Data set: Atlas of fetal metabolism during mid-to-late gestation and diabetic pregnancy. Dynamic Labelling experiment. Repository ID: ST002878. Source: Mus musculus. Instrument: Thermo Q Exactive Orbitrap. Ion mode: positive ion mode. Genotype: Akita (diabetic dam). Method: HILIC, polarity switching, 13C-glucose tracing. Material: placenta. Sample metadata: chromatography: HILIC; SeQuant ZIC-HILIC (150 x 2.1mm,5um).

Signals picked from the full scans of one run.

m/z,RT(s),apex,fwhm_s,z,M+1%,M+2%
337.032,773,2.2e4,33,-,-,-
247.042,773,1.0e4,23,-,-,-
136.105,773,4.1e3,36,-,-,-
136.021,777,5.8e4,744,-,-,-
147.106,777,5.7e4,13,-,-,-
147.107,777,4.5e4,20,-,-,-
212.084,777,4.0e4,36,-,-,-
212.105,777,3.8e4,26,-,-,-
184.090,777,3.7e4,23,-,-,-
130.082,777,2.7e4,19,-,-,-
465.127,777,2.2e4,19,-,-,-
385.027,777,2.1e4,26,-,-,-
147.105,777,2.0e4,20,-,-,-
567.242,777,1.5e4,13,-,-,-
189.081,777,1.2e4,19,-,-,-
147.103,777,1.1e4,20,-,-,-
273.067,777,9.0e3,23,-,-,-
505.119,777,8.8e3,16,-,-,-
285.068,777,8.8e3,19,-,-,-
481.014,777,8.3e3,23,-,-,-
130.078,777,6.8e3,23,-,-,-
469.014,777,5.7e3,19,-,-,-
620.965,777,5.4e3,23,-,-,-
415.129,777,4.7e3,13,-,-,-
144.043,777,4.6e3,117,-,-,-
236.080,777,4.3e3,19,-,-,-
388.252,777,4.3e3,70,-,-,-
606.925,777,3.9e3,23,-,-,-
130.070,777,3.8e3,16,-,-,-
149.132,777,3.8e3,60,-,-,-
186.087,777,3.6e3,30,-,-,-
353.006,777,3.6e3,23,-,-,-
527.250,780,7.7e4,16,1,20,-
185.068,780,4.7e4,19,-,-,-
207.050,780,4.4e4,19,-,-,-
101.108,780,4.0e4,19,-,-,-
399.155,780,3.9e4,19,-,-,-
112.076,780,3.9e4,16,-,-,-
235.080,780,3.9e4,53,-,-,-
402.163,780,2.9e4,19,-,-,-
236.072,780,2.5e4,50,-,-,-
363.045,780,1.9e4,26,-,-,-
315.199,780,1.8e4,13,-,-,-
311.034,780,1.8e4,19,-,-,-
131.083,780,1.7e4,19,-,-,-
423.181,780,1.6e4,19,-,-,-
73.065,780,1.3e4,370,-,-,-
375.136,780,1.2e4,13,-,-,-
152.068,780,1.1e4,19,-,-,-
111.092,780,1.1e4,29,-,-,-
553.114,780,9.0e3,13,-,-,-
94.065,780,8.7e3,217,-,-,-
413.162,780,8.5e3,13,-,-,-
633.213,780,7.8e3,16,-,-,-
170.092,780,7.1e3,23,-,-,-
413.018,780,6.9e3,13,-,-,-
207.092,780,6.4e3,20,-,-,-
289.053,780,6.3e3,23,-,-,-
420.317,780,6.1e3,120,-,-,-
425.019,780,6.0e3,23,-,-,-
472.985,780,5.3e3,19,-,-,-
225.090,780,5.1e3,16,-,-,-
151.086,780,5.0e3,94,-,-,-
183.138,780,4.9e3,111,-,-,-
332.184,780,4.7e3,196,-,-,-
187.107,780,4.4e3,182,-,-,-
136.112,780,4.4e3,226,-,-,-
354.034,780,4.4e3,125,-,-,-
123.092,780,4.1e3,97,-,-,-
110.105,780,4.0e3,159,-,-,-
113.096,780,3.8e3,128,-,-,-
124.087,780,3.1e3,125,-,-,-
132.076,783,6.8e4,13,-,-,-
214.646,783,2.4e4,20,2,15,-
204.122,783,2.2e4,13,-,-,-
502.996,783,1.4e4,29,-,-,-
258.109,783,1.4e4,13,-,-,-
222.112,783,1.1e4,236,-,-,-
147.122,783,7.2e3,20,-,-,-
85.065,783,5.7e3,53,-,-,-
307.050,783,5.2e3,19,-,-,-
166.086,783,4.8e3,66,-,-,-
590.952,783,4.6e3,23,-,-,-
212.127,783,4.4e3,56,-,-,-
199.096,783,4.2e3,33,-,-,-
191.067,783,4.0e3,13,-,-,-
87.044,783,3.4e3,145,-,-,-
128.070,786,4.4e4,42,-,-,-
203.150,786,1.3e4,20,-,-,-
403.003,786,1.1e4,33,-,-,-
445.163,786,9.8e3,33,-,-,-
212.111,786,6.2e3,23,-,-,-
333.016,786,6.2e3,29,-,-,-
198.123,786,5.0e3,107,-,-,-
133.086,786,3.6e3,176,-,-,-
219.982,786,3.4e3,70,-,-,-
119.085,790,6.0e3,93,-,-,-
283.174,790,5.7e3,854,-,-,-
152.107,790,3.8e3,80,-,-,-
223.168,790,3.2e3,74,-,-,-
139.086,793,3.7e3,17,-,-,-
185.128,796,1.6e4,26,-,-,-
335.156,796,4.4e3,16,-,-,-
204.134,796,4.1e3,13,-,-,-
406.201,796,3.3e3,16,-,-,-
369.248,799,1.4e4,23,-,-,-
98.984,799,3.6e3,20,-,-,-
141.102,803,4.3e3,16,-,-,-
432.279,803,3.0e3,16,-,-,-
357.248,806,4.6e4,26,1,15,-
179.128,806,3.9e4,23,2,18,-
174.123,806,7.7e3,20,-,-,-
226.904,806,6.4e3,130,-,-,-
242.906,806,5.8e3,176,-,-,-
243.936,806,3.6e3,13,-,-,-
146.165,809,3.1e4,783,-,-,-
260.171,809,8.2e3,19,-,-,-
160.901,809,4.3e3,23,-,-,-
108.044,809,3.5e3,23,-,-,-
120.056,809,3.3e3,20,-,-,-
386.205,813,7.7e4,20,1,16,-
157.108,813,5.0e4,26,-,-,-
179.090,813,3.2e4,20,-,-,-
253.095,813,1.5e4,26,-,-,-
241.064,813,1.4e4,16,-,-,-
213.074,813,1.0e4,20,-,-,-
218.936,813,7.6e3,229,-,-,-
258.278,813,6.2e3,331,-,-,-
290.883,813,5.5e3,130,-,-,-
193.158,813,5.0e3,354,-,-,-
240.917,813,4.3e3,183,-,-,-
151.086,813,3.9e3,16,-,-,-
338.868,813,3.8e3,66,-,-,-
175.125,816,7.9e4,26,-,-,-
219.082,816,7.4e4,20,-,-,-
175.129,816,3.5e4,29,-,-,-
219.108,816,3.0e4,16,-,-,-
70.065,816,3.0e4,23,-,-,-
175.131,816,2.3e4,29,-,-,-
114.103,816,2.2e4,26,-,-,-
175.106,816,2.0e4,20,-,-,-
304.898,816,1.8e4,245,-,-,-
175.104,816,1.4e4,29,-,-,-
259.074,816,1.2e4,16,-,-,-
325.045,816,1.1e4,20,-,-,-
230.247,816,9.8e3,530,-,-,-
404.857,816,9.3e3,140,-,-,-
250.891,816,9.0e3,130,-,-,-
180.074,816,7.8e3,16,-,-,-
131.129,816,7.8e3,26,-,-,-
234.184,816,7.3e3,160,-,-,-
70.064,816,6.2e3,26,-,-,-
242.157,816,5.8e3,23,-,-,-
344.226,816,5.6e3,129,-,-,-
99.092,816,5.3e3,82,-,-,-
74.023,816,5.0e3,16,-,-,-
164.920,816,4.1e3,133,-,-,-
101.079,816,4.0e3,113,-,-,-
537.163,816,4.0e3,53,-,-,-
103.956,816,3.6e3,23,-,-,-
112.108,819,1.2e4,110,-,-,-
70.066,819,8.6e3,33,-,-,-
303.902,819,7.3e3,127,-,-,-
381.879,819,5.8e3,53,-,-,-
152.107,819,5.1e3,36,-,-,-
140.070,819,5.0e3,504,-,-,-
114.119,819,4.7e3,255,-,-,-
212.164,819,4.4e3,82,-,-,-
104.113,822,2.1e4,23,-,-,-
104.100,822,1.5e4,19,-,-,-
182.084,822,7.8e3,20,-,-,-
104.097,822,7.6e3,30,-,-,-
175.093,822,7.0e3,36,-,-,-
104.117,822,6.4e3,23,-,-,-
326.880,822,6.3e3,110,-,-,-
171.109,822,5.8e3,23,-,-,-
146.925,822,4.6e3,213,-,-,-
125.082,822,4.5e3,40,-,-,-
98.071,822,3.9e3,16,-,-,-
96.064,822,3.8e3,76,-,-,-
388.252,822,3.6e3,196,-,-,-
344.891,826,7.6e3,166,-,-,-
140.959,826,7.2e3,193,-,-,-
104.101,829,1.7e4,33,-,-,-
396.915,829,1.1e4,353,-,-,-
290.268,829,9.5e3,733,-,-,-
322.909,829,8.4e3,235,-,-,-
300.884,829,7.3e3,239,-,-,-
391.959,829,6.9e3,46,-,-,-
426.839,829,6.3e3,74,-,-,-
128.082,829,5.9e3,96,-,-,-
369.021,829,5.1e3,57,-,-,-
364.864,829,5.0e3,160,-,-,-
80.025,829,4.9e3,160,-,-,-
87.044,829,4.5e3,37,-,-,-
215.076,829,3.9e3,157,-,-,-
255.231,829,3.8e3,27,-,-,-
322.866,829,3.6e3,74,-,-,-
151.625,832,2.3e4,20,2,21,-
186.911,832,1.5e4,137,-,-,-
